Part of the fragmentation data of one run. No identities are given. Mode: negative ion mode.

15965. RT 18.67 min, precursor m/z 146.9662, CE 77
mass = [144.964,61.988];
y = [3,100];

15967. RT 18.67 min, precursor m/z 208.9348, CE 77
mass = [200.351,146.509,100.918,95.712,91.501,91.074,85.605,80.831,71.813,59.776,50.912];
y = [71,68,73,100,74,70,81,70,74,85,75];

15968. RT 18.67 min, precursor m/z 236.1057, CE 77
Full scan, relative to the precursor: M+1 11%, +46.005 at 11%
mass = [236.105,209.194,192.117,51.027];
y = [82,52,100,55];

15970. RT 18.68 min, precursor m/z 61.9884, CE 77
mass = [61.988,45.994];
y = [100,6];

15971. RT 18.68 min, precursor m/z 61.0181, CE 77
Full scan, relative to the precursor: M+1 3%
mass = [61.018,60.993,60.083];
y = [100,1,1];

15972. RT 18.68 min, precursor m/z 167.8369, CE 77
mass = [167.838,145.825,132.868,47.754,42.844];
y = [16,10,100,10,9];

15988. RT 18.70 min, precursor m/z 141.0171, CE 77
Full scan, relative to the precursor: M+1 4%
mass = [59.014];
y = [100];

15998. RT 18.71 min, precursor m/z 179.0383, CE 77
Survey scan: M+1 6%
mass = [163.157,61.684,49.287,47.943];
y = [100,98,94,99];

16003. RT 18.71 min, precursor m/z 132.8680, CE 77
mass = [132.868,112.917,111.900,106.041,98.855,71.014,65.015];
y = [100,6,8,10,7,10,12];

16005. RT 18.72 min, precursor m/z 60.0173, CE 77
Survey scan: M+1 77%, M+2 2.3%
mass = [60.017,59.985];
y = [100,1];

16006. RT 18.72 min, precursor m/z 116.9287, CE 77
mass = [116.929,99.926,63.966,46.935];
y = [100,39,1,1];

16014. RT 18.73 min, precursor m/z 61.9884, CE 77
mass = [61.988,45.994];
y = [100,7];

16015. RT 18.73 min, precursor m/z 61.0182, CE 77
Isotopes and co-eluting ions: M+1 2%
mass = [61.018,60.993];
y = [100,1];

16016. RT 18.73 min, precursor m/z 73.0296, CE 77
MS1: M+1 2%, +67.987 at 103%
mass = [73.030,47.495];
y = [100,4];

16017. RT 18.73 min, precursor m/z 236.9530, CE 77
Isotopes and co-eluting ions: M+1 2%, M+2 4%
mass = [171.926,116.929,99.926,96.491,94.503,93.369,68.170,65.540,53.400,51.328];
y = [4,100,39,4,4,3,4,3,4,4];

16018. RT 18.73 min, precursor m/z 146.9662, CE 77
mass = [77.333,61.988,45.994];
y = [3,100,4];

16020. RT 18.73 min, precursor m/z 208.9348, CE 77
mass = [81.347,59.975,53.673];
y = [100,89,95];

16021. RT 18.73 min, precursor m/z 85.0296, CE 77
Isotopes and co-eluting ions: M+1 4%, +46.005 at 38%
mass = [85.030,58.300];
y = [100,68];

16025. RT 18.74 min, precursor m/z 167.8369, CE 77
mass = [167.837,145.902,132.868];
y = [16,9,100];

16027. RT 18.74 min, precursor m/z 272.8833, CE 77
mass = [209.761,193.344,116.929,99.926,87.266,60.470];
y = [7,8,100,32,7,7];

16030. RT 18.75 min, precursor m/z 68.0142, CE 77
mass = [68.014,50.004];
y = [89,100];

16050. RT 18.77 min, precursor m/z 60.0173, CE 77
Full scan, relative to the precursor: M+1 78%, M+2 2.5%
mass = [60.017,59.986];
y = [100,1];

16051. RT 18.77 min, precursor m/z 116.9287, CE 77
mass = [116.929,99.926];
y = [100,36];

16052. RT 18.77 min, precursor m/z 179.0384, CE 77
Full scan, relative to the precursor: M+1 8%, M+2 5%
mass = [119.972,46.951,45.001];
y = [100,86,94];

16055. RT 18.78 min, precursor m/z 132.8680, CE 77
mass = [132.868,115.004,71.014,65.015];
y = [100,12,10,12];

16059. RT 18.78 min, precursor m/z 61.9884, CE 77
mass = [61.988,45.994];
y = [100,7];

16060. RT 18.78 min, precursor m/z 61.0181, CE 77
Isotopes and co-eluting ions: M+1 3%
mass = [61.018,49.079];
y = [100,1];

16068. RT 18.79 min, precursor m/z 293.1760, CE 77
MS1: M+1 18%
mass = [293.179,236.106,221.183,221.155,220.147,193.160,192.117,71.014];
y = [7,65,4,100,45,3,8,5];

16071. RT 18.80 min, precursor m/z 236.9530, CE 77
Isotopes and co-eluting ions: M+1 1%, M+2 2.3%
mass = [178.910,162.916,125.068,116.929,100.934,99.926];
y = [5,7,3,100,6,34];

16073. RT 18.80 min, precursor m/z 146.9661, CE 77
mass = [98.281,61.988];
y = [3,100];

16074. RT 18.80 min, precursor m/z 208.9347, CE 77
mass = [170.322,162.140,122.017,96.922,61.294,56.259,52.780,50.766,50.208];
y = [100,97,100,85,97,85,90,85,92];

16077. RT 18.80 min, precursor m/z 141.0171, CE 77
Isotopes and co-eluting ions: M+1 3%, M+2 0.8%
mass = [59.014];
y = [100];

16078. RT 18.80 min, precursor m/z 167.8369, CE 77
mass = [167.836,132.868,100.680,99.249,86.456,43.826];
y = [14,100,9,9,8,10];

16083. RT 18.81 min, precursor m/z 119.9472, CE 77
mass = [64.412,61.989,58.874,45.390,43.132,42.649];
y = [14,100,12,12,13,13];

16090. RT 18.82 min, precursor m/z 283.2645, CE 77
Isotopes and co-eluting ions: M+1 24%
mass = [283.264,63.071];
y = [100,8];

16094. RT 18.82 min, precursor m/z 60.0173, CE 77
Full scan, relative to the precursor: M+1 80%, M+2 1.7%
mass = [60.017,59.985];
y = [100,1];

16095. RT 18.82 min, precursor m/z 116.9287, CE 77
mass = [116.929,99.926,79.067,67.082];
y = [100,38,1,2];

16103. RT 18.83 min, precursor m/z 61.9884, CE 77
mass = [61.988,45.994];
y = [100,6];

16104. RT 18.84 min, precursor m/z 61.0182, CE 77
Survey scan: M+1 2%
mass = [61.018,60.993];
y = [100,1];

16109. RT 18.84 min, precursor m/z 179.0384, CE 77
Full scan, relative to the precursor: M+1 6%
mass = [120.032,58.826,48.377];
y = [100,99,90];

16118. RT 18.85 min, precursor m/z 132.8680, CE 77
mass = [132.868,127.746,107.806,73.765,71.014,65.527,65.015,48.327,40.192];
y = [100,9,8,8,11,9,9,8,10];

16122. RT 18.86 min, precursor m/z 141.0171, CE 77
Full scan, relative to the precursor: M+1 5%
mass = [59.014];
y = [100];

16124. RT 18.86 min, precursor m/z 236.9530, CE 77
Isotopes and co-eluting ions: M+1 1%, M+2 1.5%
mass = [162.916,116.929,100.934,99.926];
y = [5,100,6,31];

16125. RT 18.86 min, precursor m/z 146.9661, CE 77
mass = [66.745,65.516,61.988];
y = [3,3,100];

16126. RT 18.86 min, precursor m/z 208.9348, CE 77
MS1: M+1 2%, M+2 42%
mass = [100.320,95.806,82.764,77.472];
y = [87,100,89,90];

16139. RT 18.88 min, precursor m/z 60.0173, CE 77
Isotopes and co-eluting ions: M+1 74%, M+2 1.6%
mass = [60.017,59.986];
y = [100,1];

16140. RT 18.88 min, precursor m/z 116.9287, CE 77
mass = [116.929,106.940,99.926,90.010];
y = [100,2,35,1];

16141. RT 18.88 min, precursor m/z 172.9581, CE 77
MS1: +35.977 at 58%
mass = [172.959,154.948,136.937,76.970];
y = [6,100,4,20];

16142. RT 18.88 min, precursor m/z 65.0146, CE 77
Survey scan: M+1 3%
mass = [65.015,44.961];
y = [100,1];

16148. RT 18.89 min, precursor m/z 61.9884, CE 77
mass = [61.988,45.994];
y = [100,7];

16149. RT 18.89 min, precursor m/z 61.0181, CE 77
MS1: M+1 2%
mass = [61.018,60.993];
y = [100,2];

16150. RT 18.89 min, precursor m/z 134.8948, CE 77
mass = [134.895,99.926];
y = [100,13];

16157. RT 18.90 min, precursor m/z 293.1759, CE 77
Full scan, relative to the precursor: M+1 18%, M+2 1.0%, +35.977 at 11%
mass = [293.179,236.106,221.183,221.155,220.147,192.116,96.960,71.014];
y = [5,67,4,100,46,6,4,6];

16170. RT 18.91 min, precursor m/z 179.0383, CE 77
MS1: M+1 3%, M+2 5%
mass = [163.734,161.185,122.379,96.390,94.889,90.512,69.776,67.771,51.432];
y = [83,73,100,81,76,79,82,82,84];

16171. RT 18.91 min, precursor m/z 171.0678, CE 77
mass = [93.145];
y = [100];

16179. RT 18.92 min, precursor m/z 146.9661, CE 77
mass = [61.988,55.554,45.994];
y = [100,3,3];

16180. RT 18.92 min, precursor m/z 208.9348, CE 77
mass = [205.768,165.835,147.405,140.512,134.328];
y = [92,100,95,92,91];

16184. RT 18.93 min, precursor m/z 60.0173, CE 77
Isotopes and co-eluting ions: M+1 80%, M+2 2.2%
mass = [60.017,59.986];
y = [100,1];

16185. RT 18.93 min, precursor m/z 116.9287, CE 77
mass = [116.929,99.926,96.160,90.010,52.297,48.201,41.702];
y = [100,34,2,2,2,2,1];

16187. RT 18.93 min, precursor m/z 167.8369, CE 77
mass = [167.837,132.868,130.018,46.075];
y = [11,100,9,9];

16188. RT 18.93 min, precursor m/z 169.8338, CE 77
mass = [169.835,157.106,134.865,132.868,88.119,42.000,41.004];
y = [24,9,100,38,7,7,9];

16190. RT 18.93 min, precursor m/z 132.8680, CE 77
mass = [132.868,115.005,106.042,98.078,96.857,65.015];
y = [100,8,13,8,9,15];

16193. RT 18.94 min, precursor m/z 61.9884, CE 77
mass = [61.988,45.994];
y = [100,7];

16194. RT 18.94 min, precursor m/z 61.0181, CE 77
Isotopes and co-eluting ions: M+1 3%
mass = [61.018,60.993];
y = [100,2];

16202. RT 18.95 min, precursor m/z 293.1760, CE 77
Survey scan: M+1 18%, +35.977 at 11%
mass = [293.180,236.106,221.155,220.147,192.116,96.960,71.014];
y = [5,68,100,52,7,4,7];

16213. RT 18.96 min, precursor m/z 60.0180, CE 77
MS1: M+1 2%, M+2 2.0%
mass = [60.017,59.985];
y = [100,1];

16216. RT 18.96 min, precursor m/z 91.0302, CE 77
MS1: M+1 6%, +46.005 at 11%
mass = [91.030,50.004];
y = [100,25];

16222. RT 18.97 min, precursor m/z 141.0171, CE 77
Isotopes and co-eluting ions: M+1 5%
mass = [59.014];
y = [100];

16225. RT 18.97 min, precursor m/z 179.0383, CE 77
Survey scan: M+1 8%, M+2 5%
mass = [168.572,128.352,60.136,43.811];
y = [94,100,85,98];

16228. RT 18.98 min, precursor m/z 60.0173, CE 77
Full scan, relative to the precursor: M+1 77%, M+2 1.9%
mass = [60.017,59.986];
y = [100,1];

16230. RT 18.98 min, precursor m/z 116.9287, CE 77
mass = [116.929,99.926,45.060,45.028];
y = [100,38,1,1];

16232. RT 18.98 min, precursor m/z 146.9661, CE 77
mass = [61.988,46.586,45.994];
y = [100,3,7];

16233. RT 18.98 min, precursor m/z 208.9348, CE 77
mass = [190.139,173.832,133.935,89.438,67.575,58.588];
y = [86,97,92,100,96,90];

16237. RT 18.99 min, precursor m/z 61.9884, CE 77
mass = [61.988,45.994];
y = [100,6];

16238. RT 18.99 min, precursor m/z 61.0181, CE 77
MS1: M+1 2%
mass = [61.018,60.993];
y = [100,1];

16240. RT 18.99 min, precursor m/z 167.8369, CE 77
mass = [167.837,150.700,132.868,82.794,75.798,71.566,61.359,58.097,52.406,49.537];
y = [8,7,100,9,7,7,9,7,7,8];

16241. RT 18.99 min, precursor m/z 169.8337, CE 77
mass = [169.834,134.866,132.868,110.520,76.190,45.645];
y = [10,100,35,8,8,8];

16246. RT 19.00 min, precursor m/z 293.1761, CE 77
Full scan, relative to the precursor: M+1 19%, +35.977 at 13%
mass = [293.179,236.105,221.155,220.147,193.161,192.116,96.960,71.014];
y = [6,66,100,51,4,8,4,6];

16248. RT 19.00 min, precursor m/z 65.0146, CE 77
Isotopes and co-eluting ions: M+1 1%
mass = [65.015,58.279];
y = [100,1];

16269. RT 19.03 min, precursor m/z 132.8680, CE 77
mass = [132.868,110.146,106.041,65.015];
y = [100,9,9,12];

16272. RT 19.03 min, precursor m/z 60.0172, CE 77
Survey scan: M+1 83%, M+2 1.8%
mass = [60.017,59.985,59.014];
y = [100,1,1];

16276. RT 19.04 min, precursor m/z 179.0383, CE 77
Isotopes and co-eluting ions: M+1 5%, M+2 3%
mass = [152.551,110.586,94.749,81.491,58.001];
y = [97,100,90,79,81];

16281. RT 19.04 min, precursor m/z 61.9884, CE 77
mass = [61.988,45.994];
y = [100,6];

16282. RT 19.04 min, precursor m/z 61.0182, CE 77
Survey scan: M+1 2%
mass = [61.018,54.005];
y = [100,1];

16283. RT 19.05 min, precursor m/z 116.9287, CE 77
mass = [116.929,99.926,90.475,76.818,72.445,65.108,59.095,45.834];
y = [100,32,1,1,1,1,1,1];

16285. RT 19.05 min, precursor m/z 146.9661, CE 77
mass = [61.988,45.993,45.981,41.015];
y = [100,4,3,4];

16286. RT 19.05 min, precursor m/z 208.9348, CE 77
mass = [126.415,99.547,97.719,78.993,47.985];
y = [83,94,82,100,72];

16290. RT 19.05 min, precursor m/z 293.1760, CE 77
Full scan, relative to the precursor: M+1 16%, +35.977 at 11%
mass = [293.179,236.106,221.155,220.147,192.116,96.960,71.014];
y = [5,69,100,50,9,4,6];

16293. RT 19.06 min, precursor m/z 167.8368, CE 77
mass = [167.836,140.216,132.868,103.577,95.406,56.726,48.876,45.313];
y = [12,9,100,9,9,9,8,9];

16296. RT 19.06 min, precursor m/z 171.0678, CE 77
mass = [171.068,94.957];
y = [100,36];

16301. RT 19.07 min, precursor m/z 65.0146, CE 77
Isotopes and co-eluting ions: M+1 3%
mass = [65.015,48.166];
y = [100,1];

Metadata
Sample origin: Escherichia coli
Acquired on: Thermo Orbitrap Exploris 240
Sample: dose: 4x MIC; strain: clinical isolate; material: bacterial cell pellet; time: 2 h
Title: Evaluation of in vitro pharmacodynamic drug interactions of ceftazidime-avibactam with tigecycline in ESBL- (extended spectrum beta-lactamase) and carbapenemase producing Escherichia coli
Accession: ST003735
